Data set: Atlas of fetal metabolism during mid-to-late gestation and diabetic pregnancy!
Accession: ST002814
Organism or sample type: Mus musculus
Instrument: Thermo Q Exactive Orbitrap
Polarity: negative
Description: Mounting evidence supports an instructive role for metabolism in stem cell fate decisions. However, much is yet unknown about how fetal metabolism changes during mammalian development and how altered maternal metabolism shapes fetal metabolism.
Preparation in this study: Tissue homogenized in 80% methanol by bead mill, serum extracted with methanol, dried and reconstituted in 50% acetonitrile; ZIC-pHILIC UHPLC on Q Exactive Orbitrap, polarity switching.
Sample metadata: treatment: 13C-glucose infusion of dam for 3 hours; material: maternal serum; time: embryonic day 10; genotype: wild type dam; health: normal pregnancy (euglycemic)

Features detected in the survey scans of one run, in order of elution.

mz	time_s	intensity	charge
511.158	439	2.7e5	-
279.076	439	2.5e5	-
277.057	439	2.3e5	-
220.965	439	1.9e5	-
386.144	439	1.9e5	-
221.085	439	1.7e5	-
636.173	439	1.5e5	-
215.052	439	1.5e5	-
215.008	439	1.5e5	-
255.075	439	1.3e5	-
125.023	439	1.1e5	-
73.028	439	1.1e5	-
217.049	439	1.0e5	-
527.085	439	9.0e4	-
221.098	439	8.9e4	-
452.052	439	7.9e4	-
223.138	439	7.6e4	-
218.007	439	7.4e4	-
221.073	439	7.4e4	-
141.015	439	7.3e4	-
223.082	439	5.8e4	-
281.026	439	4.9e4	-
87.026	439	4.7e4	-
316.144	441	5.3e5	-
85.028	441	4.2e5	-
123.987	441	3.0e5	-
184.071	441	2.9e5	-
72.016	441	2.8e5	-
91.049	441	2.4e5	-
215.074	441	2.0e5	-
372.118	441	1.5e5	-
89.042	441	1.4e5	-
307.113	441	1.4e5	-
95.979	441	1.3e5	-
550.176	441	1.1e5	1
387.088	441	1.0e5	-
182.897	441	9.3e4	-
380.090	441	8.9e4	-
86.031	441	8.6e4	-
308.116	441	7.6e4	-
89.032	441	7.0e4	-
178.991	441	6.3e4	-
378.138	441	4.2e4	-
329.123	441	3.9e4	-
228.203	441	3.8e4	-
495.128	441	3.7e4	-
149.053	445	5.3e5	-
115.029	445	5.2e5	-
361.125	445	4.4e5	-
124.009	445	4.4e5	1
372.128	445	4.3e5	-
505.104	445	4.1e5	-
87.007	445	3.9e5	1
149.044	445	3.7e5	-
123.996	445	3.7e5	-
362.128	445	3.6e5	-
124.025	445	3.1e5	-
136.050	445	3.1e5	-
144.037	445	3.0e5	-
124.014	445	3.0e5	-
145.040	445	3.0e5	-
124.024	445	2.9e5	-
103.029	445	2.9e5	-
124.000	445	2.9e5	-
95.012	445	2.8e5	-
163.051	445	2.7e5	-
116.033	445	2.6e5	-
630.118	445	2.3e5	-
145.013	445	2.3e5	-
121.040	445	2.2e5	-
164.054	445	2.2e5	-
73.019	445	2.0e5	-
122.043	445	2.0e5	-
112.050	445	2.0e5	-
313.134	445	1.9e5	-
124.013	445	1.8e5	-
371.158	445	1.7e5	-
228.080	445	1.7e5	-
549.173	445	1.3e5	-
222.061	445	1.3e5	-
150.047	445	1.1e5	-
755.132	445	1.1e5	-
368.147	445	9.7e4	-
378.148	445	8.9e4	-
308.072	445	8.4e4	-
432.127	445	6.9e4	-
221.045	445	6.8e4	-
206.009	445	6.4e4	-
225.060	445	6.3e4	-
652.100	445	6.2e4	-
302.098	445	5.6e4	-
546.169	445	5.2e4	-
223.063	445	4.7e4	-
134.043	445	4.2e4	-
162.047	448	4.5e5	-
499.049	448	3.7e5	-
309.086	448	3.2e5	-
364.134	448	1.6e5	-
363.131	448	1.6e5	-
132.036	448	1.5e5	-
